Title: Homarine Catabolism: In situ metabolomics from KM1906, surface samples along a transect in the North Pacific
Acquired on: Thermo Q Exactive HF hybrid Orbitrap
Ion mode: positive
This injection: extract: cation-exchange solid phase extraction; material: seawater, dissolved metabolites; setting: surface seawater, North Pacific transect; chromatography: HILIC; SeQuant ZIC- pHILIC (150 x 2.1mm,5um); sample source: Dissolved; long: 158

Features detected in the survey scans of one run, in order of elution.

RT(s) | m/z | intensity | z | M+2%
1033 | 195.122 | 1.6e4 | - | -
1035 | 129.957 | 1.8e4 | - | -
1035 | 97.065 | 1.7e4 | - | -
1036 | 462.147 | 1.9e4 | - | -
1037 | 381.881 | 1.9e4 | - | -
1038 | 142.948 | 5.2e4 | - | -
1038 | 268.893 | 3.5e4 | - | -
1038 | 552.871 | 2.4e4 | - | -
1038 | 212.165 | 1.7e4 | - | -
1038 | 122.060 | 1.7e4 | - | -
1038 | 317.943 | 1.6e4 | - | -
1039 | 480.861 | 1.5e4 | - | -
1040 | 164.930 | 3.8e4 | - | -
1041 | 203.956 | 6.5e4 | - | -
1041 | 321.914 | 3.0e4 | - | -
1041 | 124.041 | 2.7e4 | - | -
1042 | 140.959 | 4.2e4 | - | -
1042 | 240.918 | 3.3e4 | - | -
1042 | 106.972 | 2.1e4 | - | -
1042 | 170.154 | 1.5e4 | - | -
1042 | 107.967 | 1.5e4 | - | -
1043 | 482.837 | 2.3e4 | - | -
1043 | 477.869 | 1.6e4 | - | -
1043 | 213.077 | 1.5e4 | - | -
1045 | 234.918 | 6.8e4 | - | -
1045 | 186.944 | 4.3e4 | - | -
1045 | 220.925 | 4.1e4 | - | -
1045 | 94.046 | 1.6e4 | - | -
1046 | 275.928 | 1.9e4 | - | -
1046 | 423.869 | 1.7e4 | - | -
1046 | 370.982 | 1.6e4 | - | -
1047 | 130.061 | 1.5e4 | - | -
1047 | 227.245 | 1.7e4 | - | -
1047 | 184.889 | 1.7e4 | - | -
1047 | 242.907 | 1.6e4 | - | -
1048 | 136.950 | 4.0e4 | - | -
1049 | 506.853 | 1.8e4 | - | -
1050 | 186.953 | 2.3e4 | - | -
1050 | 297.960 | 1.5e4 | - | -
1051 | 338.870 | 1.8e4 | - | -
1051 | 378.863 | 1.5e4 | - | -
1052 | 208.935 | 2.0e4 | - | -
1052 | 418.895 | 1.8e4 | - | -
1052 | 230.175 | 1.6e4 | - | -
1053 | 120.973 | 3.6e4 | - | -
1055 | 357.973 | 1.7e4 | - | -
1055 | 66.035 | 1.5e4 | - | -
1056 | 300.885 | 3.8e4 | - | -
1056 | 171.102 | 1.6e4 | - | -
1056 | 179.011 | 1.6e4 | - | -
1056 | 173.081 | 1.6e4 | - | -
1056 | 441.903 | 1.6e4 | - | -
1056 | 151.112 | 1.5e4 | - | -
1056 | 202.933 | 1.4e4 | - | -
1056 | 82.014 | 1.4e4 | - | -
1057 | 124.041 | 2.6e4 | - | -
1057 | 250.051 | 2.4e4 | - | -
1058 | 78.956 | 3.4e4 | - | -
1058 | 351.938 | 1.8e4 | - | -
1058 | 165.068 | 1.7e4 | - | -
1058 | 186.912 | 1.7e4 | - | -
1058 | 294.973 | 1.5e4 | - | -
1059 | 399.891 | 6.0e4 | - | -
1059 | 77.039 | 5.1e4 | - | -
1059 | 85.077 | 4.0e4 | - | -
1059 | 402.885 | 3.6e4 | - | -
1059 | 144.081 | 2.2e4 | - | -
1059 | 374.904 | 1.9e4 | - | -
1059 | 207.018 | 1.7e4 | - | -
1059 | 109.076 | 1.7e4 | - | -
1059 | 228.105 | 1.6e4 | - | -
1059 | 296.918 | 1.5e4 | - | -
1060 | 84.056 | 5.2e4 | - | -
1060 | 218.936 | 5.0e4 | - | -
1060 | 123.056 | 4.5e4 | - | -
1060 | 69.045 | 3.9e4 | - | -
1060 | 97.051 | 3.7e4 | - | -
1060 | 70.041 | 3.0e4 | - | -
1060 | 277.098 | 2.7e4 | - | -
1060 | 452.881 | 2.7e4 | - | -
1060 | 86.097 | 2.6e4 | - | -
1060 | 274.910 | 2.5e4 | - | -
1060 | 84.081 | 2.2e4 | - | -
1060 | 135.067 | 2.0e4 | - | -
1060 | 126.078 | 2.0e4 | - | -
1060 | 108.045 | 1.9e4 | - | -
1060 | 110.060 | 1.6e4 | - | -
1060 | 274.894 | 1.6e4 | - | -
1060 | 84.045 | 1.5e4 | - | -
1060 | 108.081 | 1.5e4 | - | -
1061 | 85.051 | 6.0e4 | - | -
1061 | 375.938 | 2.6e4 | - | -
1061 | 213.077 | 2.1e4 | - | -
1061 | 128.107 | 1.8e4 | - | -
1061 | 99.067 | 1.5e4 | - | -
1061 | 145.986 | 1.5e4 | - | -
1062 | 216.095 | 7.0e4 | - | -
1062 | 324.077 | 4.2e4 | - | -
1062 | 333.056 | 1.9e4 | - | -
1062 | 197.017 | 1.7e4 | - | -
1062 | 200.968 | 1.5e4 | - | -
1063 | 334.090 | 1.7e4 | - | -
1063 | 212.212 | 1.7e4 | - | -
1063 | 75.094 | 1.6e4 | - | -
1064 | 77.039 | 4.3e4 | - | -
1064 | 213.278 | 1.8e4 | - | -
1065 | 166.050 | 1.7e4 | - | -
1066 | 328.834 | 7.6e4 | - | -
1066 | 584.791 | 2.6e4 | - | -
1066 | 662.768 | 1.8e4 | - | -
1066 | 368.827 | 1.8e4 | - | -
1067 | 71.050 | 1.6e4 | - | -
1067 | 130.061 | 1.5e4 | - | -
1067 | 117.066 | 1.4e4 | - | -
1068 | 520.355 | 2.4e4 | - | -
1068 | 423.915 | 2.1e4 | - | -
1068 | 347.867 | 2.0e4 | - | -
1068 | 522.817 | 1.8e4 | - | -
1068 | 102.034 | 1.6e4 | - | -
1068 | 182.027 | 1.6e4 | - | -
1069 | 322.826 | 3.3e4 | - | -
1069 | 484.832 | 2.2e4 | - | -
1069 | 385.923 | 1.6e4 | - | -
1069 | 304.248 | 1.6e4 | - | -
1070 | 568.734 | 6.7e4 | - | -
1070 | 754.758 | 5.0e4 | - | -
1070 | 81.045 | 4.1e4 | - | -
1070 | 603.743 | 2.5e4 | - | -
1070 | 562.810 | 2.3e4 | - | -
1070 | 125.091 | 2.0e4 | - | -
1070 | 227.245 | 1.9e4 | - | -
1070 | 265.177 | 1.9e4 | - | -
1070 | 337.890 | 1.9e4 | - | -
1070 | 136.076 | 1.9e4 | - | -
1070 | 209.154 | 1.9e4 | - | -
1070 | 232.114 | 1.6e4 | - | -
1070 | 151.097 | 1.6e4 | - | -
1070 | 178.036 | 1.5e4 | - | -
1071 | 278.862 | 5.7e4 | - | -
1071 | 597.791 | 3.8e4 | - | -
1071 | 344.929 | 3.5e4 | - | -
1071 | 535.780 | 3.2e4 | - | -
1071 | 264.893 | 3.2e4 | - | -
1071 | 298.959 | 3.2e4 | - | -
1071 | 320.929 | 2.2e4 | - | -
1071 | 590.715 | 2.1e4 | - | -
1071 | 158.118 | 1.8e4 | - | -
1071 | 365.952 | 1.8e4 | - | -
1071 | 89.060 | 1.7e4 | - | -
1071 | 122.060 | 1.6e4 | - | -
1071 | 101.035 | 1.4e4 | - | -
1072 | 793.766 | 6.1e4 | - | -
1072 | 771.784 | 4.9e4 | - | -
1072 | 803.677 | 3.4e4 | - | -
1072 | 592.836 | 3.2e4 | - | -
1072 | 258.930 | 2.5e4 | - | -
1072 | 352.937 | 2.3e4 | - | -
1072 | 574.826 | 1.9e4 | - | -
1072 | 100.040 | 1.9e4 | - | -
1072 | 400.900 | 1.8e4 | - | -
1072 | 125.096 | 1.7e4 | - | -
1072 | 587.765 | 1.5e4 | - | -
1072 | 119.086 | 1.4e4 | - | -
1073 | 77.039 | 4.6e4 | - | -
1073 | 788.811 | 3.5e4 | - | -
1073 | 154.086 | 1.7e4 | - | -
1073 | 72.045 | 1.5e4 | - | -
1073 | 174.113 | 1.5e4 | - | -
1074 | 300.844 | 6.1e4 | - | -
1074 | 798.721 | 5.2e4 | - | -
1074 | 569.828 | 3.9e4 | - | -
1074 | 576.806 | 2.9e4 | - | -
1074 | 531.885 | 2.0e4 | - | -
1074 | 557.761 | 1.9e4 | - | -
1074 | 101.060 | 1.8e4 | - | -
1074 | 115.076 | 1.6e4 | - | -
1074 | 127.062 | 1.5e4 | - | -
1074 | 127.087 | 1.5e4 | - | -
1075 | 502.787 | 7.5e4 | - | -
1075 | 542.890 | 4.6e4 | - | -
1075 | 547.845 | 4.4e4 | - | -
1075 | 781.695 | 4.4e4 | - | -
1075 | 366.911 | 3.4e4 | - | -
1075 | 490.894 | 2.9e4 | - | -
1075 | 562.720 | 2.6e4 | - | -
1075 | 581.761 | 2.6e4 | - | -
1075 | 640.787 | 2.5e4 | - | -
1075 | 540.741 | 2.4e4 | - | -
1075 | 521.819 | 2.4e4 | - | -
1075 | 286.874 | 2.1e4 | - | -
1075 | 808.632 | 2.1e4 | - | -
1075 | 97.065 | 1.9e4 | - | -
1075 | 517.862 | 1.9e4 | - | -
1075 | 170.154 | 1.6e4 | - | -
1075 | 178.123 | 1.5e4 | - | -
1075 | 584.704 | 1.5e4 | - | -
1075 | 382.889 | 6.8e4 | - | -
1075 | 319.880 | 4.6e4 | - | -
1075 | 341.862 | 4.5e4 | - | -
1075 | 602.747 | 3.7e4 | - | -
1075 | 516.864 | 2.9e4 | - | -
1075 | 357.892 | 2.9e4 | - | -
1075 | 368.827 | 2.1e4 | - | -
1075 | 759.714 | 2.0e4 | - | -
1075 | 302.991 | 2.0e4 | - | -
1075 | 579.781 | 1.8e4 | - | -
1075 | 539.843 | 1.6e4 | - | -
1075 | 82.053 | 1.5e4 | - | -
1075 | 591.810 | 1.5e4 | - | -
1077 | 384.830 | 3.4e4 | - | -
1077 | 363.844 | 3.1e4 | - | -
1077 | 624.728 | 2.8e4 | - | -
1077 | 495.849 | 2.6e4 | - | -
1077 | 303.903 | 2.4e4 | - | -
1077 | 425.856 | 2.1e4 | - | -
1077 | 447.826 | 2.1e4 | - | -
1077 | 500.804 | 1.6e4 | - | -
1077 | 124.041 | 2.6e4 | - | -
1077 | 381.854 | 2.1e4 | - | -
1077 | 662.768 | 2.1e4 | - | -
1077 | 369.861 | 1.9e4 | - | -
1077 | 227.248 | 1.9e4 | - | -
1077 | 404.871 | 1.7e4 | - | -
1077 | 143.107 | 1.7e4 | - | -
1078 | 325.885 | 2.8e4 | - | -
1078 | 359.873 | 1.9e4 | - | -
1078 | 100.051 | 1.8e4 | - | -
1078 | 522.817 | 1.6e4 | - | -
1078 | 206.140 | 1.5e4 | - | -
1079 | 110.060 | 1.7e4 | - | -
1079 | 212.212 | 1.7e4 | - | -
1080 | 412.816 | 1.7e4 | - | -
1081 | 544.799 | 2.6e4 | - | -
1081 | 173.081 | 2.0e4 | - | -
1081 | 101.079 | 1.7e4 | - | -
1081 | 228.105 | 1.5e4 | - | -
1082 | 480.818 | 2.4e4 | - | -
1085 | 398.913 | 1.7e4 | - | -
1085 | 416.374 | 1.6e4 | - | -
1085 | 93.070 | 1.5e4 | - | -
1086 | 179.064 | 1.8e4 | - | -
1086 | 125.108 | 1.6e4 | - | -
1087 | 323.910 | 1.6e4 | - | -
1087 | 381.881 | 1.6e4 | - | -
1087 | 143.011 | 1.5e4 | - | -
1088 | 266.915 | 1.5e4 | - | -
1089 | 397.916 | 2.8e4 | - | -
1089 | 313.996 | 2.3e4 | - | -
1091 | 88.022 | 1.9e4 | - | -
1091 | 440.906 | 1.7e4 | - | -
1092 | 391.961 | 6.8e4 | - | -
1092 | 362.929 | 2.2e4 | - | -
1092 | 600.849 | 1.5e4 | - | -
1092 | 506.853 | 1.5e4 | - | -
1094 | 475.893 | 1.9e4 | - | -
1095 | 500.890 | 1.5e4 | - | -
1095 | 124.097 | 1.4e4 | - | -
1096 | 390.964 | 2.4e4 | - | -
1098 | 249.185 | 1.5e4 | - | -
1099 | 232.114 | 1.7e4 | - | -
1099 | 379.902 | 1.5e4 | - | -
1100 | 72.045 | 1.7e4 | - | -
1100 | 484.836 | 1.6e4 | - | -
1100 | 216.160 | 1.6e4 | - | -
1100 | 311.945 | 1.5e4 | - | -
1101 | 408.801 | 3.3e4 | - | -
1101 | 442.814 | 2.2e4 | - | -
1101 | 289.248 | 1.7e4 | - | -
1101 | 420.832 | 1.7e4 | - | -
1102 | 387.912 | 2.4e4 | - | -
1102 | 430.783 | 1.6e4 | - | -
1103 | 274.937 | 1.7e4 | - | -
1103 | 353.936 | 1.5e4 | - | -
1103 | 136.076 | 1.4e4 | - | -
1104 | 462.855 | 1.7e4 | - | -
1104 | 473.898 | 1.6e4 | - | -
1104 | 266.915 | 1.6e4 | - | -
1104 | 399.846 | 1.5e4 | - | -
1105 | 359.881 | 7.3e4 | - | -
1105 | 188.128 | 1.9e4 | - | -
1106 | 404.859 | 1.6e4 | - | -
1107 | 173.081 | 1.6e4 | - | -
1108 | 357.973 | 1.5e4 | - | -
1109 | 77.039 | 3.2e4 | - | -
1109 | 314.886 | 1.6e4 | - | -
1109 | 185.117 | 1.5e4 | - | -
1109 | 171.960 | 1.4e4 | - | -
1111 | 175.119 | 2.3e4 | - | -
1111 | 102.067 | 1.9e4 | - | -
1111 | 300.928 | 1.7e4 | - | -
1112 | 457.879 | 2.7e4 | - | -
1112 | 210.930 | 1.5e4 | - | -
1116 | 141.051 | 6.1e4 | - | -
1117 | 338.870 | 1.7e4 | - | -
1117 | 420.332 | 1.5e4 | - | -
1118 | 84.058 | 1.7e4 | - | -
1118 | 323.910 | 1.6e4 | - | -
1118 | 383.877 | 1.5e4 | - | -
1119 | 77.039 | 3.5e4 | - | -
1120 | 229.199 | 1.5e4 | - | -
1121 | 479.863 | 2.3e4 | - | -
1121 | 165.068 | 1.6e4 | - | -
1121 | 188.948 | 1.5e4 | - | -
1121 | 496.872 | 1.5e4 | - | -
1122 | 379.902 | 1.8e4 | - | -
1122 | 398.913 | 1.8e4 | - | -
1122 | 73.077 | 1.6e4 | - | -
1122 | 113.060 | 1.6e4 | - | -
1123 | 128.082 | 1.8e4 | - | -
1123 | 233.122 | 1.5e4 | - | -
1123 | 375.117 | 1.4e4 | - | -
1125 | 100.025 | 1.5e4 | - | -
1128 | 101.035 | 1.5e4 | - | -
1129 | 111.081 | 1.7e4 | - | -
1129 | 357.974 | 1.5e4 | - | -
1129 | 356.280 | 1.5e4 | - | -
1130 | 213.077 | 1.9e4 | - | -
1130 | 239.128 | 1.8e4 | - | -
1130 | 108.045 | 1.7e4 | - | -
1130 | 73.066 | 1.7e4 | - | -
1131 | 125.082 | 2.3e4 | - | -
1131 | 70.041 | 2.0e4 | - | -
1131 | 211.062 | 1.7e4 | - | -
1131 | 89.060 | 1.7e4 | - | -
1131 | 218.984 | 1.6e4 | - | -
1131 | 120.024 | 1.5e4 | - | -
1131 | 109.076 | 1.4e4 | - | -
1132 | 77.039 | 4.6e4 | - | -
1132 | 142.004 | 3.1e4 | - | -
1132 | 97.051 | 1.8e4 | - | -
1132 | 159.149 | 1.8e4 | - | -
1132 | 137.057 | 1.8e4 | - | -
1132 | 128.093 | 1.7e4 | - | -
1133 | 139.988 | 2.7e4 | - | -
1133 | 456.883 | 2.1e4 | - | -
1133 | 207.018 | 2.0e4 | - | -
1133 | 143.107 | 1.6e4 | - | -
1133 | 314.886 | 1.5e4 | - | -
1134 | 412.889 | 1.8e4 | - | -
1134 | 107.061 | 1.6e4 | - | -
1134 | 480.860 | 1.5e4 | - | -
1135 | 141.051 | 5.9e4 | - | -
1135 | 178.986 | 2.2e4 | - | -
1135 | 94.046 | 1.8e4 | - | -
1135 | 183.102 | 1.7e4 | - | -
1135 | 230.175 | 1.5e4 | - | -
1136 | 213.185 | 1.5e4 | - | -
1137 | 299.943 | 1.8e4 | - | -
1137 | 214.906 | 1.7e4 | - | -
1137 | 140.107 | 1.6e4 | - | -
1137 | 125.096 | 1.6e4 | - | -
1138 | 84.058 | 1.5e4 | - | -
1140 | 212.212 | 1.5e4 | - | -
1141 | 280.984 | 1.8e4 | - | -
1141 | 294.973 | 1.8e4 | - | -
1142 | 197.009 | 1.5e4 | - | -
1142 | 109.076 | 1.5e4 | - | -
1143 | 200.968 | 2.0e4 | - | -
1143 | 93.041 | 1.5e4 | - | -
1143 | 75.094 | 1.4e4 | - | -
1144 | 392.960 | 2.1e4 | - | -
1144 | 123.117 | 2.1e4 | - | -
1144 | 240.142 | 1.7e4 | - | -
1144 | 124.097 | 1.7e4 | - | -
1145 | 395.920 | 2.9e4 | - | -
1145 | 113.060 | 2.0e4 | - | -
1145 | 421.873 | 1.9e4 | - | -
1145 | 300.928 | 1.5e4 | - | -
1145 | 151.112 | 1.5e4 | - | -
1146 | 100.051 | 1.6e4 | - | -
1147 | 227.252 | 1.8e4 | - | -
1148 | 124.041 | 2.4e4 | - | -
1148 | 404.859 | 2.0e4 | - | -
1148 | 353.936 | 2.0e4 | - | -
1148 | 316.189 | 1.8e4 | - | -
1148 | 218.984 | 1.6e4 | - | -
1150 | 141.051 | 6.2e4 | - | -
1150 | 230.140 | 2.0e4 | - | -
1151 | 108.056 | 1.4e4 | - | -
1152 | 304.248 | 1.6e4 | - | -
1152 | 183.102 | 1.6e4 | - | -
1152 | 182.027 | 1.5e4 | - | -
1152 | 307.946 | 1.6e4 | - | -
1153 | 128.093 | 1.6e4 | - | -
1153 | 206.140 | 1.5e4 | - | -
1154 | 163.033 | 1.8e4 | - | -
1154 | 252.144 | 1.5e4 | - | -
1155 | 139.075 | 1.5e4 | - | -
1156 | 110.060 | 1.5e4 | - | -
1157 | 506.853 | 1.7e4 | - | -
1157 | 289.249 | 1.5e4 | - | -
1157 | 84.058 | 1.4e4 | - | -
1158 | 232.114 | 1.7e4 | - | -
1158 | 151.112 | 1.6e4 | - | -
1159 | 323.910 | 1.8e4 | - | -
1159 | 124.097 | 1.7e4 | - | -
1159 | 416.374 | 1.7e4 | - | -
1159 | 127.087 | 1.5e4 | - | -
1160 | 141.051 | 5.7e4 | - | -
1160 | 102.055 | 1.4e4 | - | -
